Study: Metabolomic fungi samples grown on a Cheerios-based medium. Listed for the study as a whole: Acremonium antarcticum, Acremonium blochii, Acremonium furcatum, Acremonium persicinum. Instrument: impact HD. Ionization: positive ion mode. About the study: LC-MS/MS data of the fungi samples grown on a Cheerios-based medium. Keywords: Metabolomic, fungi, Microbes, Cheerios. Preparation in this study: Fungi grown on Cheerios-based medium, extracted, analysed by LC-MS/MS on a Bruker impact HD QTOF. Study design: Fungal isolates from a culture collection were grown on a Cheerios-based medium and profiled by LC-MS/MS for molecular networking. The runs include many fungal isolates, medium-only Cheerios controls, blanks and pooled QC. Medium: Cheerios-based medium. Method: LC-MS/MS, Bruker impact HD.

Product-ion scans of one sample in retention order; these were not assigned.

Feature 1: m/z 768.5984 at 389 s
768.5978 100
750.5886 96
474.3792 71
751.5933 51
668.5094 49
732.5745 41
669.5128 27
475.3822 23
236.1504 21
733.5835 16

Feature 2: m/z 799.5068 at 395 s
799.5072 100
663.4089 19
279.1580 16
407.2402 15
488.2993 11
184.0744 8
664.4119 8
408.2452 4
489.3023 4
360.2162 3

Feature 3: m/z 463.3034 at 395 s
463.3054 100
351.1801 16
461.3596 14
255.1223 14
181.0828 9
461.3289 8
123.0412 8
193.0842 6
461.2363 6
235.1323 5

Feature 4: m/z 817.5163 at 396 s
817.5146 100
184.0726 12
815.4911 11
756.4677 10
123.0436 9
237.1104 7
814.5142 6
209.0795 6
326.1780 6
757.4792 5

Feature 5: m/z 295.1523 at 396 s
179.0683 100
237.1112 56
293.1384 39
123.0821 33
235.1387 31
223.0945 28
295.1511 28
95.0883 26
207.0991 26
125.0201 21

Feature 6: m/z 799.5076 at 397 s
799.5081 100
407.2425 46
488.2989 40
663.4069 14
184.0747 12
489.3034 10
408.2460 10
664.4127 5
578.3534 4
219.1245 3

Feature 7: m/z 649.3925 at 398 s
649.3928 100
646.4297 96
647.4361 34
586.4077 11
223.0964 11
280.1551 9
204.1393 8
548.3578 8
589.3696 7
593.3337 7

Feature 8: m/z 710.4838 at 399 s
330.1344 100
376.1404 92
284.1293 79
302.1403 73
348.1456 72
386.1982 51
286.1445 43
312.1252 28
358.1299 27
394.1516 26

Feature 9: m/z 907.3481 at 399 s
907.3484 100
651.4062 15
563.3561 5
407.2431 5
652.4120 4
488.2963 3
649.3887 3
137.0577 2
560.3900 2
558.3818 2

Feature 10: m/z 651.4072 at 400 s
651.4074 100
649.3925 34
595.3450 7
593.3288 4
279.1580 3
223.0974 2
596.3499 2
521.2717 2
594.3318 1
648.4335 1

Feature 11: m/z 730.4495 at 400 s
730.4486 100
674.3879 6
676.4011 4
279.1569 4
675.3926 3
677.4047 2
727.4914 2
123.0418 1
672.4440 1
728.4920 1

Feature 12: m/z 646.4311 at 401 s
646.4301 100
586.4081 29
280.1545 15
474.2832 12
587.4119 10
644.4091 9
262.1433 9
593.3308 6
526.3878 6
534.3023 5

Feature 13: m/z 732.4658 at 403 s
732.4671 100
477.3217 43
730.4491 23
478.3248 11
279.1219 10
137.0572 7
181.0846 7
123.0425 6
195.1012 6
197.0802 5

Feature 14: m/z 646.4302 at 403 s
646.4324 100
329.1588 40
644.4131 39
586.4035 26
255.1212 23
137.0590 22
123.0423 22
195.1002 18
584.3923 18
643.4919 17

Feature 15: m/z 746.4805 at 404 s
746.4809 100
744.4658 77
690.4170 5
688.4041 4

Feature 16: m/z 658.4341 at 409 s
658.4291 100
598.4109 20
209.0797 14
123.0413 14
181.0836 13
274.1452 13
486.2841 12
292.1558 11
137.0591 10
329.1584 10

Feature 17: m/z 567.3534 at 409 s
248.1289 100
202.1228 65
266.1405 60
460.2699 43
123.0416 34
209.0815 26
400.2435 19
512.3764 19
295.1535 19
220.1335 17

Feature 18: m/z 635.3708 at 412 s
337.1783 100
633.3992 63
338.1815 24
635.3748 23
123.0429 20
329.1579 17
177.0546 15
181.0834 13
209.0781 12
223.0946 11

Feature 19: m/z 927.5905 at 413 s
927.5916 100
407.2411 18
616.3829 16
219.1238 5
617.3866 5
279.1570 4
151.0733 4
663.4058 4
408.2456 3
266.1507 3

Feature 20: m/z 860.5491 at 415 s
860.5491 100
858.5336 9
804.4849 2
805.4902 1

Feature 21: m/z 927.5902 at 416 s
927.5928 100
407.2389 18
663.4056 12
279.1554 11
616.3835 10
266.1494 7
617.3864 5
408.2440 4
209.0793 4
219.1250 3

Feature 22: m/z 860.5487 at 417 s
860.5487 100
858.5333 14
804.4858 3
805.4894 1

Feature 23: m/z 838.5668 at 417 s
402.1553 100
384.1455 54
448.1598 45
458.2191 43
356.1501 35
420.1665 34
514.2809 33
338.1391 23
403.1583 22
430.1497 21

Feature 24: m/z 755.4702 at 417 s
755.4706 100
753.4566 9
699.4075 6
403.2124 3
347.0766 3
301.0717 3
319.0822 3
123.0417 3
257.0824 3
375.1437 3

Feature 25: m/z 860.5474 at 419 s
860.5475 100
858.5324 61
415.1770 3
527.2996 3
471.2390 3
804.4849 2
802.4703 2

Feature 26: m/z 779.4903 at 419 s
779.4908 100
777.4744 27
723.4286 4
724.4319 2
721.4101 1
295.1178 1

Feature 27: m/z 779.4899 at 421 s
777.4753 100
779.4894 89
721.4142 5
723.4305 4

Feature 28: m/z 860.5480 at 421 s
860.5480 100
858.5336 10
804.4778 3
527.2982 2
415.1742 2
471.2349 2
800.5273 1
730.4147 1
181.0850 1
177.0900 1

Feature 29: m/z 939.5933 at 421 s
939.5926 100
937.5721 17
223.0945 13
209.0831 11
195.0986 11
181.0856 11
407.2446 9
459.2484 8
123.0423 8
663.4172 8

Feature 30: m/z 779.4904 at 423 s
779.4907 100
777.4749 19
723.4274 4
724.4308 2
721.4169 2
649.3551 1
295.1179 1

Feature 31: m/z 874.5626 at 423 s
874.5629 100
872.5482 75
816.4871 2

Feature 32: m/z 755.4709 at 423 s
755.4696 100
257.0813 5
699.4076 5
331.1539 3
405.2282 3
433.2256 2
753.4567 2
123.0421 2
229.0852 2
507.3008 1

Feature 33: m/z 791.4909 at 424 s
791.4904 100
735.4279 5
736.4324 2
279.1559 1

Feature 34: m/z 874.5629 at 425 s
872.5483 100
874.5621 79
813.5526 5
605.4009 4
812.5289 3
390.1939 3

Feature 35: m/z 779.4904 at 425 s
779.4888 100
777.4754 46
295.1181 13
277.1083 8
776.5237 7
723.4317 6
255.1236 5
181.0852 4
137.0574 4
123.0425 4

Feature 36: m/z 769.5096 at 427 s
333.0975 100
389.1616 78
315.0867 64
445.2234 60
351.1083 58
379.1031 55
767.4677 38
371.1505 32
287.0922 32
343.1551 30

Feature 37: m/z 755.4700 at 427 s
755.4702 100
123.0429 5
181.0838 5
753.4473 4
255.1198 4
193.0848 4
397.1841 4
237.1126 3
699.4060 3
137.0560 3

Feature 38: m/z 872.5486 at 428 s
872.5488 100
597.4465 8
813.5555 7
390.1932 6
598.4518 5
372.1777 4
295.1497 4
812.5283 4
195.1000 4
123.0418 4

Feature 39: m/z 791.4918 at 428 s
791.4919 100
735.4294 4
736.4321 2
788.5261 2
661.3616 1
789.5331 1
737.4367 1

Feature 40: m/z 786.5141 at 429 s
786.5131 100
735.4302 20
346.1651 14
726.4915 14
269.0808 10
417.2292 9
727.5073 8
343.1544 8
519.2962 6
445.2207 6

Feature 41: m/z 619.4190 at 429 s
619.4185 100
617.4023 11
540.0070 4
563.3542 4
123.0432 3
209.0816 2
181.0834 2
313.1620 2
564.3570 2
195.0986 2

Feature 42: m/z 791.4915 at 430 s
791.4917 100
735.4285 5
736.4332 2
661.3561 1
788.5408 1

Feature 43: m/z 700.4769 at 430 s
700.4768 100
320.1506 19
640.4561 14
528.3301 8
588.3524 8
641.4579 5
274.1432 5
256.1345 3
321.1561 3
302.1421 3

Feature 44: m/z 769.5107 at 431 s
767.4705 100
269.0822 44
766.5172 38
343.1537 28
417.2295 17
445.2225 13
315.1599 12
388.2461 12
345.2166 11
123.0416 10

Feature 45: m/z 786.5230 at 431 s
786.5115 100
735.4335 24
727.5173 22
346.1657 19
726.4916 16
269.0811 12
181.0840 12
417.2299 11
519.2983 11
728.5223 11

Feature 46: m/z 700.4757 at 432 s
700.4756 100
640.4572 17
320.1502 10
588.3547 9
528.3316 8
123.0422 7
641.4570 7
256.1346 4
589.3551 4
209.0795 3

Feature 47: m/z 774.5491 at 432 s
774.5497 100
123.0429 4
255.1213 4
181.0842 3
519.3630 3
197.0796 3
195.1003 3
346.2731 3
283.1146 3
237.1101 3

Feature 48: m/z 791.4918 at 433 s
791.4933 100
519.3682 13
295.1519 9
788.5488 7
137.0582 7
123.0422 7
255.1200 5
735.4219 5
209.0802 5
251.1273 4

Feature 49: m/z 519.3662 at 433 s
519.3671 100
517.3746 30
407.2402 25
123.0419 8
517.4506 6
516.4481 6
408.2479 5
181.0841 4
255.1218 4
295.1491 3

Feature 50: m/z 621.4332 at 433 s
621.4343 100
619.4238 19
565.3726 4
540.0085 4
197.0799 3
209.0797 2
123.0409 2
255.1198 2
183.0650 2
475.9940 2

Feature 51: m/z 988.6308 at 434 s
988.6298 100
986.6176 8
932.5652 2
614.4460 1
137.0569 1
933.5721 1
615.4507 1

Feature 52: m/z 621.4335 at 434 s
621.4332 100
619.4213 30
540.0067 6
565.3742 5
123.0423 3
181.0853 2
477.9892 2
181.0484 2
137.0589 2
313.1640 2

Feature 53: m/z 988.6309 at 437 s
988.6302 100
986.6152 34
932.5692 2

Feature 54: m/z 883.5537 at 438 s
883.5511 100
881.5386 9
881.6292 3
253.1058 2
827.4905 2
123.0416 2
197.0797 1
425.2139 1
281.1379 1
329.1564 1

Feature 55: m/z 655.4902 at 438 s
655.4900 100
653.4933 12
123.0413 11
193.0847 10
255.1192 10
237.1109 10
181.0839 9
209.0785 9
329.1597 9
137.0583 9

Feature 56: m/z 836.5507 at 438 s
836.5510 100
688.4051 17
123.0412 14
137.0588 11
734.4792 11
586.3356 9
394.1989 9
197.0799 8
223.0940 8
834.5449 8

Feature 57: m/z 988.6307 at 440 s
988.6296 100
986.6124 15
123.0405 1
932.5799 1
137.0585 1
181.0856 1
445.2489 1
933.5667 1
197.0802 1
209.0808 1

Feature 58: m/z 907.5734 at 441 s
907.5729 100
905.5588 28
851.5085 2
852.5118 1
849.4983 1

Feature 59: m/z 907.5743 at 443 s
907.5740 100
905.5596 12
851.5140 3
195.1013 1
852.5181 1
123.0436 1
349.1293 1
853.5264 1
533.2578 1
904.6114 1

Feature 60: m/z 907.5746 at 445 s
907.5739 100
905.5580 5
851.5120 3
852.5151 1
349.1277 1
123.0420 1
